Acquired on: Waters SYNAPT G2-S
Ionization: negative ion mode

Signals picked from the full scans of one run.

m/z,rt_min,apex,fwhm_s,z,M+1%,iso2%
393.065,6.34,3.0e3,7,1,21,-
212.129,6.34,2.4e3,6,-,-,-
297.170,6.34,2.1e3,4,-,-,-
329.161,6.34,1.8e3,6,-,-,-
242.140,6.34,1.3e3,3,-,-,-
497.203,6.34,1.1e3,4,-,-,-
375.158,6.34,1.0e3,7,-,-,-
352.122,6.34,9.0e2,4,1,38,-
407.136,6.34,6.5e2,6,-,-,-
216.909,6.34,6.4e2,11,-,-,-
274.111,6.34,5.3e2,4,-,-,-
456.989,6.34,5.2e2,8,-,-,-
175.024,6.36,4.0e3,7,-,-,-
113.024,6.36,3.0e3,8,-,-,-
334.167,6.36,2.2e3,3,-,-,-
455.192,6.36,1.6e3,4,-,-,-
399.203,6.36,1.1e3,4,-,-,-
349.166,6.36,9.9e2,15,1,29,-
155.108,6.36,9.6e2,4,-,-,-
240.124,6.36,8.9e2,4,-,-,-
329.118,6.36,7.8e2,7,-,-,-
332.153,6.36,3.6e2,14,-,-,-
257.082,6.38,4.1e3,9,1,18,-
304.122,6.38,3.2e3,9,-,-,-
292.122,6.38,2.2e3,4,-,-,-
215.128,6.38,1.9e3,4,-,-,-
719.313,6.38,1.3e3,7,-,-,-
459.222,6.38,1.0e3,4,-,-,-
389.178,6.38,8.8e2,7,-,-,-
681.067,6.38,4.9e2,10,-,-,-
361.155,6.38,4.6e2,9,-,-,-
555.048,6.38,4.2e2,17,-,-,-
363.018,6.38,3.1e2,14,-,-,-
109.029,6.38,2.3e2,13,-,-,-
737.248,6.39,4.2e3,4,-,-,-
483.184,6.39,2.6e3,4,-,-,-
348.148,6.39,2.1e3,5,-,-,-
457.207,6.39,1.6e3,6,1,34,-
249.115,6.39,1.4e3,10,-,-,-
163.040,6.39,9.9e2,5,-,-,-
367.176,6.39,9.3e2,19,-,-,-
263.129,6.39,7.7e2,7,-,-,-
235.134,6.39,6.2e2,7,-,-,-
346.132,6.39,4.2e2,6,-,-,-
321.717,6.39,3.8e2,13,-,-,-
514.075,6.39,3.5e2,13,-,-,-
317.142,6.39,2.9e2,9,-,-,-
365.125,6.39,2.8e2,7,-,-,-
367.050,6.41,7.8e2,19,-,-,-
553.102,6.41,6.6e2,29,-,-,-
361.149,6.41,6.6e2,11,-,-,-
389.217,6.41,5.7e2,14,-,-,-
363.217,6.41,4.4e2,5,-,-,-
203.082,6.41,3.8e2,17,-,-,-
321.753,6.41,3.5e2,9,-,-,-
507.073,6.41,2.7e2,5,-,-,-
364.179,6.44,3.1e3,5,-,-,-
329.160,6.44,3.0e3,6,-,-,-
491.157,6.44,1.6e3,6,-,-,-
475.088,6.44,1.5e3,10,-,-,-
515.156,6.44,1.5e3,6,-,-,-
392.139,6.44,1.1e3,5,-,-,-
135.045,6.44,9.9e2,17,-,-,-
386.162,6.44,7.9e2,4,-,-,-
119.050,6.44,7.0e2,11,-,-,-
423.166,6.44,6.0e2,4,-,-,-
267.160,6.44,4.7e2,16,-,-,-
643.095,6.46,3.3e3,7,1,31,11
283.060,6.46,2.8e3,5,-,-,-
495.224,6.46,2.2e3,9,-,-,-
470.185,6.46,1.6e3,6,1,33,-
121.029,6.46,1.4e3,13,-,-,-
681.051,6.46,1.1e3,8,1,28,-
401.000,6.46,1.1e3,7,-,-,-
258.171,6.46,9.0e2,5,-,-,-
404.995,6.46,8.1e2,11,-,-,-
344.153,6.46,8.0e2,10,-,-,-
267.123,6.46,7.5e2,22,-,-,-
690.138,6.46,6.7e2,8,-,-,-
624.155,6.46,5.9e2,5,-,-,-
291.090,6.46,5.8e2,16,-,-,-
147.044,6.46,4.6e2,11,-,-,-
179.882,6.46,3.8e2,8,-,-,-
418.225,6.46,3.8e2,11,-,-,-
321.406,6.46,3.2e2,9,-,-,-
176.916,6.46,2.7e2,5,-,-,-
343.025,6.47,3.7e3,10,1,19,-
660.122,6.47,2.3e3,7,1,48,-
512.268,6.47,1.5e3,5,1,31,-
379.012,6.47,1.2e3,9,-,-,-
419.011,6.47,1.2e3,10,-,-,-
688.152,6.47,1.1e3,7,-,-,-
309.134,6.47,1.0e3,6,-,-,-
358.132,6.47,7.3e2,9,-,-,-
362.164,6.47,6.8e2,10,-,-,-
404.998,6.47,6.8e2,8,-,-,-
674.138,6.47,6.4e2,7,1,46,-
299.186,6.47,5.3e2,28,-,-,-
690.132,6.47,5.2e2,10,-,-,-
426.162,6.47,4.7e2,4,-,-,-
